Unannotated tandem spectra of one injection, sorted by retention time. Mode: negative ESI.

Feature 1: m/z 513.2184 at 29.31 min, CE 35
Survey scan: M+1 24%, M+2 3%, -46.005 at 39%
467.266, 1000;
341.165, 135;
351.150, 133;
395.200, 69;
495.275, 28;
291.131, 27;
189.018, 24

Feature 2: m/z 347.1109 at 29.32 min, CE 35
167.026, 1000;
301.150, 734;
183.121, 323;
329.069, 159;
227.110, 104;
303.114, 52;
166.191, 46;
328.265, 21

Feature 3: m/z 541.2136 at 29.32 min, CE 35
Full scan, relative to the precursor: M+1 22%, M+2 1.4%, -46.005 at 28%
495.259, 1000;
523.259, 165;
497.203, 96;
421.192, 76;
475.302, 54;
379.131, 50;
455.171, 36;
361.302, 35;
511.348, 28;
469.035, 26

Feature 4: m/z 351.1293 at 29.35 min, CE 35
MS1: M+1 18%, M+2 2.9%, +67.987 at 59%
189.094, 1000;
291.142, 286;
170.935, 131;
261.122, 128;
333.248, 118;
126.985, 68;
174.936, 62;
231.221, 59;
179.023, 52;
305.299, 44

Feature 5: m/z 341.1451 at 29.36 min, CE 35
295.158, 1000;
135.007, 734;
178.973, 545;
160.990, 196;
119.020, 124;
113.088, 114;
143.061, 84;
297.193, 82;
130.942, 62;
100.972, 48

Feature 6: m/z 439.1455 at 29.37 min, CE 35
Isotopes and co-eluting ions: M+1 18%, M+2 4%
395.177, 1000;
397.131, 323;
279.268, 230;
423.195, 188;
353.090, 127;
309.065, 73;
375.086, 61;
420.977, 50;
354.975, 41;
330.760, 40

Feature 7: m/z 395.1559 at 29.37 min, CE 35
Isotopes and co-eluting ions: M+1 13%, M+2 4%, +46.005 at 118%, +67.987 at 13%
263.124, 1000;
161.008, 199;
349.268, 181;
233.112, 155;
377.188, 140;
293.079, 138;
347.284, 108;
191.093, 72;
148.960, 67;
274.998, 61

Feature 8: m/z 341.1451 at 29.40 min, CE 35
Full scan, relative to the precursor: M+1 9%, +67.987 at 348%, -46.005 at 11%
134.994, 1000;
295.189, 973;
178.978, 817;
160.965, 156;
118.931, 121;
113.010, 93;
143.056, 89;
297.211, 58;
107.042, 47;
323.130, 47

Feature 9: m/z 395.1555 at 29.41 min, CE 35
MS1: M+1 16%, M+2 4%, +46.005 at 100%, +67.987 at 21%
263.177, 1000;
233.142, 164;
161.015, 159;
347.252, 121;
349.130, 117;
293.223, 110;
377.181, 68;
148.861, 57;
275.057, 56;
335.177, 56

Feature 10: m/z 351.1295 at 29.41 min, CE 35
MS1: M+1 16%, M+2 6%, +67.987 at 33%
189.097, 1000;
291.044, 388;
333.146, 203;
170.956, 183;
261.038, 128;
307.143, 93;
175.095, 90;
178.833, 75;
231.108, 50;
263.071, 45

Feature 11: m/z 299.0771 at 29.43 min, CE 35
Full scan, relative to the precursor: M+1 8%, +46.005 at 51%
137.008, 1000;
284.025, 436;
283.059, 273;
255.179, 167;
237.000, 115;
281.101, 84;
92.866, 53;
181.233, 47;
252.880, 34;
208.885, 33

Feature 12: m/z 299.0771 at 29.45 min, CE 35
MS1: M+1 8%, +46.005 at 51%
168.922, 1000;
161.036, 184;
139.078, 126;
125.036, 50;
154.992, 36;
181.109, 31;
271.259, 29;
113.021, 28;
283.082, 28;
123.965, 28

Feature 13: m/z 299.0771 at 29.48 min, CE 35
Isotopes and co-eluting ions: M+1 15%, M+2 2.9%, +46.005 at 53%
137.041, 1000;
284.042, 526;
283.069, 185;
255.189, 96;
281.021, 80;
93.006, 51;
253.057, 36;
237.132, 31;
208.973, 24;
239.197, 22

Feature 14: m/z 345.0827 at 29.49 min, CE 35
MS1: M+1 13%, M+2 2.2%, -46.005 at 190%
299.157, 1000;
183.156, 108;
213.205, 45;
165.077, 30;
137.025, 25;
161.024, 23

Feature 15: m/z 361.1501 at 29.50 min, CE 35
343.184, 1000;
253.171, 200;
161.037, 131;
181.152, 122;
199.032, 114;
169.055, 88;
271.279, 81;
314.936, 71;
178.984, 56;
316.994, 51

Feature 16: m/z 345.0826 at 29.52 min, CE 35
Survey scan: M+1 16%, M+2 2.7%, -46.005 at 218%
299.093, 1000;
183.015, 77;
137.099, 36;
213.178, 23

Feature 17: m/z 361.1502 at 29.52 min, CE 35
343.185, 1000;
253.172, 161;
169.100, 95;
181.109, 81;
160.992, 78;
198.986, 67;
314.847, 50;
153.067, 42;
271.046, 41;
179.049, 39

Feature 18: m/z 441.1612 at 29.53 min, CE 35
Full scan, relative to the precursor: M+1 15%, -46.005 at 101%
395.279, 1000;
397.150, 97;
279.201, 76;
423.265, 73;
353.111, 55;
351.307, 38;
310.734, 31;
148.998, 27;
313.251, 24;
265.143, 24

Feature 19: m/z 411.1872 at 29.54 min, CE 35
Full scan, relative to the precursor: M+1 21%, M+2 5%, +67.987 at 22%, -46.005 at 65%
393.191, 1000;
365.232, 694;
351.229, 358;
349.219, 251;
249.078, 211;
161.083, 172;
375.313, 122;
233.184, 118;
293.210, 113;
174.875, 105

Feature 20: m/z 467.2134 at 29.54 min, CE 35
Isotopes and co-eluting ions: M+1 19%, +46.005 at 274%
335.292, 1000;
395.155, 345;
305.107, 208;
148.907, 108;
449.229, 85;
161.045, 68;
191.062, 59;
293.076, 57;
233.080, 48;
142.978, 42

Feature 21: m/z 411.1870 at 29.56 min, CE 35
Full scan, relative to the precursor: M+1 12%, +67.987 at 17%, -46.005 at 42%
393.155, 1000;
365.254, 849;
161.052, 452;
351.207, 339;
249.133, 298;
232.989, 269;
235.096, 212;
201.063, 190;
318.890, 151;
323.173, 144

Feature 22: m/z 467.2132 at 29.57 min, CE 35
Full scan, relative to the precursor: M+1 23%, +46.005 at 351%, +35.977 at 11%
335.295, 1000;
395.075, 291;
305.180, 176;
148.913, 109;
449.219, 91;
160.925, 61;
142.987, 51;
292.982, 44;
379.345, 37;
423.246, 37

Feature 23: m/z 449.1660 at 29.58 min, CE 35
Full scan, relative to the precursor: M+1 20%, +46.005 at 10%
405.132, 1000;
403.216, 686;
317.236, 495;
431.248, 343;
361.013, 161;
331.325, 102;
287.095, 101;
310.861, 99;
318.990, 88;
333.047, 88

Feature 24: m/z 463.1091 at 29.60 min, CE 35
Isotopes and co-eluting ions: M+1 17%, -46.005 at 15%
331.132, 1000;
445.102, 512;
167.948, 198;
287.195, 110;
419.305, 80;
168.990, 76;
313.133, 62;
178.961, 55;
167.021, 53;
301.194, 53

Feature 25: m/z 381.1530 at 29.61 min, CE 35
363.225, 1000;
309.127, 733;
147.088, 498;
335.129, 218;
291.188, 125;
240.997, 72;
219.196, 65;
362.313, 50;
201.193, 31;
263.158, 30

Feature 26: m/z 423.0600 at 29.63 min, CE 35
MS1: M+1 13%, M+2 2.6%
261.002, 1000;
198.999, 930;
262.101, 423;
215.020, 349;
200.051, 274;
242.912, 149;
215.999, 114;
344.114, 104;
343.199, 89;
243.862, 78

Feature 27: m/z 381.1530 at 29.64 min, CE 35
363.156, 1000;
309.244, 648;
147.084, 480;
291.202, 111;
335.242, 74;
241.118, 59;
219.195, 57;
201.056, 32;
263.067, 31

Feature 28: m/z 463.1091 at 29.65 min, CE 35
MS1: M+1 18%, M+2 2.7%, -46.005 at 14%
331.080, 1000;
445.194, 575;
167.984, 235;
287.108, 109;
166.948, 86;
313.241, 81;
419.243, 74;
168.985, 73;
269.176, 72;
178.941, 54

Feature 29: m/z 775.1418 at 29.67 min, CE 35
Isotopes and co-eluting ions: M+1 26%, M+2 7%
757.263, 1000;
741.255, 624;
723.175, 386;
645.277, 309;
611.161, 240;
709.233, 153;
756.251, 136;
738.964, 120;
740.231, 115;
679.215, 101

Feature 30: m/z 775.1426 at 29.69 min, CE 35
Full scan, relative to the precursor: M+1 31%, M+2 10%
757.176, 1000;
741.218, 761;
645.165, 390;
723.225, 383;
756.302, 253;
611.169, 238;
722.453, 156;
709.199, 137;
740.085, 136;
739.089, 92

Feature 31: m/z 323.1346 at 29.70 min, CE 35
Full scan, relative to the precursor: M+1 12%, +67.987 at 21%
143.004, 1000;
161.047, 816;
178.962, 702;
118.904, 607;
112.921, 534;
305.216, 361;
100.978, 249;
130.973, 248;
263.154, 179;
278.990, 166

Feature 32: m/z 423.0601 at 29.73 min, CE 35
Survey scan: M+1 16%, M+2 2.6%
260.970, 1000;
198.975, 990;
215.045, 318;
242.834, 148;
343.255, 128;
181.113, 58;
303.198, 24;
405.253, 23;
309.073, 22;
119.053, 22

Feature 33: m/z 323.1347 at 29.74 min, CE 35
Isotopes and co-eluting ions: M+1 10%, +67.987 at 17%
161.063, 1000;
143.064, 788;
118.922, 463;
178.963, 436;
112.967, 327;
101.000, 198;
305.142, 183;
130.843, 181;
277.154, 107;
263.130, 90

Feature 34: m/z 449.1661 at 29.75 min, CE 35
361.129, 1000;
317.135, 671;
403.114, 639;
431.401, 469;
405.204, 416;
179.105, 414;
381.097, 204;
251.262, 155;
271.256, 103;
418.341, 84

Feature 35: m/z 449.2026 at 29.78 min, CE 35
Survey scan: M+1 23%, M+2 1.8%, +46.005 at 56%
361.146, 1000;
403.221, 623;
317.126, 578;
405.171, 529;
178.953, 511;
431.133, 275;
333.103, 141;
413.167, 130;
219.104, 107;
287.288, 77

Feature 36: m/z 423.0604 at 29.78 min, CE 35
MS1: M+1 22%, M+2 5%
261.044, 1000;
198.980, 933;
215.067, 355;
242.951, 160;
343.209, 115;
181.033, 55;
379.290, 43;
303.222, 41;
309.269, 40;
405.279, 27

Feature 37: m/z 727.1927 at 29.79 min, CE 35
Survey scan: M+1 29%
709.063, 1000;
667.158, 499;
427.217, 148;
623.149, 101;
387.038, 56;
321.055, 44;
405.230, 41;
433.051, 40;
303.003, 38;
683.111, 23

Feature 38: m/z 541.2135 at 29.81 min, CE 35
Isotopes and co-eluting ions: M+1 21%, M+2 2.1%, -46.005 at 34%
495.282, 1000;
523.129, 207;
379.356, 66;
457.304, 29;
461.167, 26;
489.056, 25;
411.228, 21;
443.006, 21

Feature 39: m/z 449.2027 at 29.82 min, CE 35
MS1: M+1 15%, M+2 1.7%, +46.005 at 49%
361.174, 1000;
317.116, 471;
405.104, 359;
431.173, 311;
403.236, 275;
179.036, 245;
160.925, 129;
381.213, 114;
143.113, 74;
415.261, 73

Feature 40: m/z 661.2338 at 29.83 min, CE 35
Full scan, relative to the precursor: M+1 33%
361.143, 1000;
495.229, 297;
299.089, 232;
343.304, 151;
643.317, 59;
498.319, 27;
583.043, 25;
323.184, 25;
615.250, 22

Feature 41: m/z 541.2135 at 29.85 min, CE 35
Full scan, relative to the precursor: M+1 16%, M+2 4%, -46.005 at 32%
495.199, 1000;
523.180, 152;
455.192, 41;
379.332, 37;
457.302, 24;
514.278, 20

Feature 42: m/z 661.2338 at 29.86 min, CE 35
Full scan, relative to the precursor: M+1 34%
361.190, 1000;
299.093, 234;
495.276, 196;
343.312, 125;
643.190, 64;
617.286, 33;
498.687, 33;
253.038, 23

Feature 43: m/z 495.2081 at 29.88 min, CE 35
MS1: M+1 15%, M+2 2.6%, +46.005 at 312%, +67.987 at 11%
148.966, 1000;
293.083, 719;
191.018, 522;
363.235, 469;
477.039, 359;
311.131, 332;
220.829, 312;
367.324, 214;
250.794, 205;
459.258, 187

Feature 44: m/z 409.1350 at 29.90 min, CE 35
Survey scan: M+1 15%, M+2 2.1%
391.232, 1000;
363.161, 984;
361.272, 744;
362.131, 693;
233.079, 629;
349.239, 529;
175.078, 481;
241.102, 259;
160.938, 248;
157.064, 217

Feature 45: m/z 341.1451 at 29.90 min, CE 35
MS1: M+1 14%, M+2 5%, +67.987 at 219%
178.961, 1000;
295.203, 940;
135.027, 738;
160.898, 150;
142.970, 96;
323.171, 93;
100.947, 53;
112.913, 50;
118.921, 47;
297.133, 44

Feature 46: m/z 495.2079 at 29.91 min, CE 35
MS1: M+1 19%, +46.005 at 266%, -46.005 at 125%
148.976, 1000;
293.170, 938;
310.950, 775;
363.156, 702;
220.980, 672;
191.099, 670;
477.190, 463;
161.065, 353;
275.004, 305;
449.136, 289

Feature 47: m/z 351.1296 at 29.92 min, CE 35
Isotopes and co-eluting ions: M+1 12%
189.043, 1000;
291.161, 727;
171.053, 382;
261.073, 356;
127.026, 218;
333.191, 122;
231.154, 95;
303.193, 55;
307.109, 34;
159.111, 30

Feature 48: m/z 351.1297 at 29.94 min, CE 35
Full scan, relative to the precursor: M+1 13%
189.143, 1000;
291.132, 661;
171.060, 465;
261.087, 258;
231.094, 86;
333.201, 80;
126.990, 78;
303.060, 68;
321.083, 29

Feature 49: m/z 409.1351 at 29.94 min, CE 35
363.234, 1000;
391.070, 682;
361.178, 549;
241.098, 414;
349.248, 306;
362.333, 276;
233.197, 272;
347.182, 185;
175.016, 171;
161.000, 107

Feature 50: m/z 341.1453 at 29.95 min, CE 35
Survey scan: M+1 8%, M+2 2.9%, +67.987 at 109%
295.199, 1000;
178.953, 937;
134.954, 805;
322.916, 99;
161.017, 83;
113.077, 57;
119.025, 46;
143.051, 46;
130.964, 45;
106.934, 44

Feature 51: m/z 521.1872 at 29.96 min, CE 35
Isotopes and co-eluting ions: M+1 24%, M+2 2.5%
503.132, 1000;
461.292, 396;
174.925, 225;
193.112, 221;
235.016, 215;
172.981, 182;
337.138, 177;
485.268, 159;
335.170, 142;
156.982, 114

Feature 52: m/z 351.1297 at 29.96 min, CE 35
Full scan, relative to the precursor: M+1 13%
221.112, 1000;
160.970, 83;
335.104, 27;
188.999, 22

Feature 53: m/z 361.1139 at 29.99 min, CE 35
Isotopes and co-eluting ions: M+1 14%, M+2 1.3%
343.193, 1000;
314.873, 446;
160.986, 297;
317.062, 280;
199.198, 262;
271.089, 158;
153.155, 151;
253.095, 125;
231.246, 97;
207.051, 90

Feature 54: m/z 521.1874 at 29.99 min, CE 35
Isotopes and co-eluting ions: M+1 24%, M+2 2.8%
503.143, 1000;
461.230, 328;
235.084, 244;
359.193, 242;
173.099, 228;
192.948, 201;
175.126, 169;
337.168, 143;
491.166, 123;
335.118, 108

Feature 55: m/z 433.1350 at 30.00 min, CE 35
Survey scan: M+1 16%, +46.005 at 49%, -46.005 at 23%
301.066, 1000;
161.024, 198;
139.047, 136;
223.082, 33;
181.027, 26;
395.152, 26;
123.963, 21

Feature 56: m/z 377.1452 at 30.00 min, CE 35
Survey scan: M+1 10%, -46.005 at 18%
331.071, 1000;
359.159, 119;
341.125, 78;
223.054, 48;
160.980, 37;
285.012, 35;
241.171, 33;
197.169, 31;
347.358, 31;
215.008, 28

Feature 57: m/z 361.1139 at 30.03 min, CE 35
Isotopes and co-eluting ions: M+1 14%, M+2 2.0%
343.128, 1000;
317.273, 705;
314.999, 482;
153.097, 422;
199.036, 218;
161.007, 210;
253.186, 185;
181.115, 176;
301.149, 166;
154.971, 152

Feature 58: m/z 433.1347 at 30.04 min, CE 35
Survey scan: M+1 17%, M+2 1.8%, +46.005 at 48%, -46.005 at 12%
301.085, 1000;
160.979, 226;
139.024, 121;
180.991, 27;
223.096, 25;
124.003, 21;
293.141, 20

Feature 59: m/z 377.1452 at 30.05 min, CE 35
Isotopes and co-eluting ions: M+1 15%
331.202, 1000;
359.307, 166;
341.268, 100;
285.181, 63;
223.109, 53;
323.035, 31;
335.220, 26;
309.312, 25;
317.190, 25;
129.075, 24

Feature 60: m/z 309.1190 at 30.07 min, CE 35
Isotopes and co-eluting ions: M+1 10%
146.978, 1000;
113.012, 66;
118.978, 62;
291.100, 59;
100.989, 55;
263.176, 54;
189.059, 51;
275.029, 47;
257.165, 44;
129.122, 35

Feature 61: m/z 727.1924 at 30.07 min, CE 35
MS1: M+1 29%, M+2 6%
709.205, 1000;
623.054, 107;
427.221, 87;
667.204, 78;
321.026, 59;
405.099, 53;
303.002, 53;
387.092, 41;
563.293, 33;
433.239, 20

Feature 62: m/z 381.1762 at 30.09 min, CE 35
363.123, 1000;
309.118, 729;
147.052, 465;
335.272, 297;
291.271, 113;
219.171, 71;
240.876, 46;
201.027, 44;
263.186, 28;
283.175, 27

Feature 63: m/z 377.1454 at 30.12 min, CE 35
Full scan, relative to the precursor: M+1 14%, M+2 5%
333.124, 1000;
217.246, 802;
361.272, 669;
335.241, 294;
199.093, 175;
215.107, 121;
180.992, 111;
349.100, 99;
341.119, 85;
160.949, 73

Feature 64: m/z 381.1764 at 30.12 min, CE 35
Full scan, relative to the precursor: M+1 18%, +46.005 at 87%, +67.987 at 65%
363.222, 1000;
309.204, 514;
335.180, 395;
147.044, 385;
291.130, 158;
219.115, 64;
241.054, 63;
337.212, 59;
161.061, 26;
201.215, 24

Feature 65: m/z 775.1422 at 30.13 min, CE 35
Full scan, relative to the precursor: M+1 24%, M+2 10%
758.219, 1000;
742.216, 625;
724.180, 340;
646.176, 297;
757.213, 194;
612.172, 176;
741.281, 155;
710.225, 151;
740.184, 115;
698.272, 106

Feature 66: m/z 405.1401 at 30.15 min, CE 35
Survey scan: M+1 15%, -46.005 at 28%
359.191, 1000;
345.173, 197;
243.169, 197;
179.074, 73;
225.041, 62;
361.326, 56;
220.928, 42;
151.054, 41;
182.983, 36;
387.335, 31

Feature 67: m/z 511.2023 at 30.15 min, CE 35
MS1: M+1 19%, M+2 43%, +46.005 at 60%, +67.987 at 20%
351.197, 1000;
291.196, 307;
189.120, 200;
341.178, 96;
261.172, 77;
467.354, 49;
231.137, 40;
495.380, 38;
441.238, 33;
171.136, 27

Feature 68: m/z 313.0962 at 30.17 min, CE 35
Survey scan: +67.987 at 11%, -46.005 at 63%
294.871, 1000;
269.131, 828;
150.904, 759;
222.975, 632;
267.118, 468;
298.094, 410;
251.260, 285;
185.060, 227;
129.172, 177;
192.996, 175

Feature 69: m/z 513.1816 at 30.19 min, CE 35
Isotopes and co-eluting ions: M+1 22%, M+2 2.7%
351.203, 1000;
291.124, 303;
189.137, 225;
341.238, 59;
261.078, 57;
467.158, 40;
495.259, 29;
441.263, 27;
231.076, 26;
171.119, 23

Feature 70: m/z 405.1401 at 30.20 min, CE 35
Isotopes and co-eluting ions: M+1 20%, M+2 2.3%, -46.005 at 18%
359.077, 1000;
345.110, 354;
243.124, 272;
178.908, 127;
183.034, 76;
387.253, 74;
225.096, 65;
241.042, 62;
363.210, 47;
161.088, 45

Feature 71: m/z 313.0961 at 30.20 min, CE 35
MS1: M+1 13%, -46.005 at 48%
295.201, 1000;
223.121, 934;
268.086, 868;
298.045, 795;
269.117, 761;
228.939, 489;
180.990, 455;
283.083, 371;
219.208, 340;
250.990, 329

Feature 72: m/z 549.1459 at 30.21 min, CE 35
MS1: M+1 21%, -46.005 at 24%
337.205, 1000;
192.964, 742;
341.132, 673;
355.136, 380;
517.085, 280;
531.200, 278;
503.066, 158;
235.087, 123;
359.042, 92;
505.224, 48

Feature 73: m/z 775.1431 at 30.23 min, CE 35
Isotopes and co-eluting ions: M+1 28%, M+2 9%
757.202, 1000;
741.246, 682;
723.134, 459;
645.127, 293;
611.312, 169;
756.176, 150;
697.133, 118;
709.015, 111;
579.202, 102;
740.162, 95

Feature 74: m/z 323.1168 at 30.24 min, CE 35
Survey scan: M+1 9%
307.165, 1000;
305.105, 773;
171.019, 554;
172.943, 366;
182.942, 251;
158.966, 167;
142.979, 153;
146.946, 129;
145.012, 128;
125.063, 118

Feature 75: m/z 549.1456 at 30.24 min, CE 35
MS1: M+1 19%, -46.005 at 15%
337.087, 1000;
341.182, 883;
192.954, 625;
355.033, 391;
517.228, 301;
531.127, 192;
505.267, 108;
235.214, 96;
359.277, 91;
503.193, 88

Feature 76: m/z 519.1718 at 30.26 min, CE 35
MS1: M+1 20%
501.286, 1000;
459.367, 843;
343.183, 375;
353.094, 228;
403.168, 213;
483.215, 206;
175.045, 194;
161.062, 172;
396.862, 161;
157.205, 158

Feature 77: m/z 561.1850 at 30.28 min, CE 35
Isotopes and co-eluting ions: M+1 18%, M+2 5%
543.137, 1000;
525.266, 146;
367.261, 141;
507.261, 63;
463.204, 34;
351.171, 29;
481.145, 23;
517.216, 23

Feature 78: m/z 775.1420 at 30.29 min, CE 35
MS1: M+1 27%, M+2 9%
757.033, 1000;
741.119, 735;
723.150, 364;
645.021, 273;
611.154, 156;
709.245, 103;
739.117, 85;
697.171, 68;
679.073, 67;
705.202, 61

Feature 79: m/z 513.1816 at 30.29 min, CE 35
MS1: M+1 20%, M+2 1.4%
352.111, 1000;
351.139, 729;
292.134, 247;
189.067, 238;
291.117, 216;
190.113, 91;
261.047, 54;
262.057, 35;
496.181, 32;
441.191, 29

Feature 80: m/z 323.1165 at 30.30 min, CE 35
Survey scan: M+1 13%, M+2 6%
307.120, 1000;
305.168, 735;
170.980, 580;
173.078, 347;
183.053, 308;
144.991, 164;
161.043, 153;
155.035, 147;
143.043, 123;
125.037, 115

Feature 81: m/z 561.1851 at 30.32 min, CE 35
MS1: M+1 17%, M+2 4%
543.194, 1000;
525.244, 150;
367.234, 111;
507.256, 62;
463.143, 40;
349.199, 28;
351.201, 27

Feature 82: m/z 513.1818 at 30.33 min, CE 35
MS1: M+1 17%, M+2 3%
352.118, 1000;
351.097, 492;
292.199, 235;
189.002, 199;
291.189, 161;
190.115, 138;
262.084, 53;
342.220, 44;
261.085, 44;
341.144, 34

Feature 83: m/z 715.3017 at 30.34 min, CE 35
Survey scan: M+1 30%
697.171, 1000;
351.252, 934;
671.284, 788;
670.537, 579;
675.887, 402;
520.059, 371;
513.327, 274;
391.061, 256;
613.389, 241;
405.084, 241

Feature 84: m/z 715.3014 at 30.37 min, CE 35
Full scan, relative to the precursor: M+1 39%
697.081, 1000;
553.284, 296;
405.168, 294;
671.255, 235;
627.284, 217;
585.375, 192;
617.154, 183;
593.230, 147;
391.102, 146;
639.881, 142

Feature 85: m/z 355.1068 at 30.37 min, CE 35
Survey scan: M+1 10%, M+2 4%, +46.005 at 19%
267.029, 1000;
233.081, 290;
337.177, 211;
249.147, 153;
161.057, 139;
192.997, 90;
175.050, 58;
222.027, 48;
113.006, 39;
105.115, 33

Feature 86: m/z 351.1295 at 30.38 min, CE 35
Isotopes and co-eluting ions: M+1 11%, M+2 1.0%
190.152, 1000;
292.094, 951;
189.032, 842;
262.163, 409;
172.083, 277;
231.105, 130;
260.774, 88;
170.976, 87;
291.274, 84;
334.385, 84

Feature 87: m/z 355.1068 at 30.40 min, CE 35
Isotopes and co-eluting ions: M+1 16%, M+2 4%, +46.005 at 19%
267.057, 1000;
233.091, 230;
249.094, 208;
337.132, 156;
161.061, 98;
192.979, 67;
175.093, 47;
119.009, 25;
309.245, 23;
112.906, 23

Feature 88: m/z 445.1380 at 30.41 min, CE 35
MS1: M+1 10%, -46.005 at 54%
401.172, 1000;
399.105, 677;
283.306, 204;
319.098, 148;
409.180, 116;
413.262, 86;
294.955, 80;
415.326, 61;
399.740, 58;
427.318, 56

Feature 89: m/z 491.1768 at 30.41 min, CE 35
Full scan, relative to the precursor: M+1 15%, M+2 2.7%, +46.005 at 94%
148.969, 1000;
473.106, 654;
205.084, 644;
191.031, 612;
179.090, 400;
165.024, 366;
329.065, 362;
213.037, 334;
308.970, 295;
455.181, 234

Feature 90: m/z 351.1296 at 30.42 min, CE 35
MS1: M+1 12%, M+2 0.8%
190.078, 1000;
292.232, 798;
188.968, 756;
172.151, 444;
171.113, 263;
262.201, 183;
232.249, 94;
291.325, 91;
259.866, 84;
162.127, 37

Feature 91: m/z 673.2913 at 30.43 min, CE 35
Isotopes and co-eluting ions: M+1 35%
309.233, 1000;
627.271, 192;
655.432, 31;
349.199, 30;
654.368, 27;
511.312, 26;
629.315, 26;
641.533, 23;
351.202, 23;
493.161, 22

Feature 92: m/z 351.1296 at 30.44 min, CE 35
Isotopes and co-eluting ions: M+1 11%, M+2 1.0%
189.002, 1000;
291.120, 884;
261.132, 332;
231.042, 142;
171.011, 104;
127.074, 44;
333.092, 37;
321.114, 34

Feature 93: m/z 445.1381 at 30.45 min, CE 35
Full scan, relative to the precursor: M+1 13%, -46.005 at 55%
399.287, 1000;
401.196, 474;
409.020, 86;
427.242, 74;
381.227, 54;
356.409, 43;
385.115, 40;
417.087, 33;
337.068, 31;
267.265, 27

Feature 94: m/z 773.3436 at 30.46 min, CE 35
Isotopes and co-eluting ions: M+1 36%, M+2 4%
729.333, 1000;
309.123, 847;
431.110, 659;
755.192, 620;
643.287, 320;
738.798, 308;
526.467, 300;
341.160, 287;
756.184, 266;
610.966, 261

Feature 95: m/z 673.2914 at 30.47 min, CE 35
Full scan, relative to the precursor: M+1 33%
309.133, 1000;
627.198, 196;
629.003, 54;
349.046, 28;
499.305, 25;
655.181, 24;
465.428, 22

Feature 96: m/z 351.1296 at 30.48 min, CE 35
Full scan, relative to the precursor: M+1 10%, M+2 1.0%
189.046, 1000;
291.076, 939;
261.039, 363;
231.142, 145;
171.106, 105;
127.021, 41;
333.174, 37;
129.108, 25

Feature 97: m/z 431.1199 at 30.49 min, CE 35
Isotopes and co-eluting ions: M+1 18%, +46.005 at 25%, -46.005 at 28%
136.931, 1000;
299.095, 187;
293.156, 114;
179.003, 101;
385.232, 87;
311.166, 54;
191.025, 41;
269.064, 40;
387.144, 31;
281.228, 24

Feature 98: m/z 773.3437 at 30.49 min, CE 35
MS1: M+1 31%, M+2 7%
729.196, 1000;
431.148, 977;
309.188, 586;
341.186, 576;
755.096, 517;
408.095, 287;
311.016, 203;
737.985, 192;
574.639, 188;
427.209, 156

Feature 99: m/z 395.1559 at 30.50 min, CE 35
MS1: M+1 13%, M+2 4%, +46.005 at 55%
215.206, 1000;
263.126, 452;
377.326, 391;
171.114, 213;
153.063, 125;
233.117, 83;
351.228, 83;
293.115, 68;
197.065, 67;
148.820, 65

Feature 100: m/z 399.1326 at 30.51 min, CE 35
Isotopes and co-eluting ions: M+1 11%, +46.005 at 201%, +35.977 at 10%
237.084, 1000;
219.131, 764;
249.116, 580;
175.155, 392;
379.331, 327;
279.136, 152;
193.056, 138;
363.116, 135;
123.043, 109;
309.137, 104

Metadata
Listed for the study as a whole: Petroselinum crispum, blank sample
Mass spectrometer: LTQ-FT (Thermo Fisher Scientific)
This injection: cultivar: Paramount; treatment: greenhouse grown, 15N labeled; organism: Petroselinum crispum; tissue: shoot
Data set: LC-MS analysis of parsley
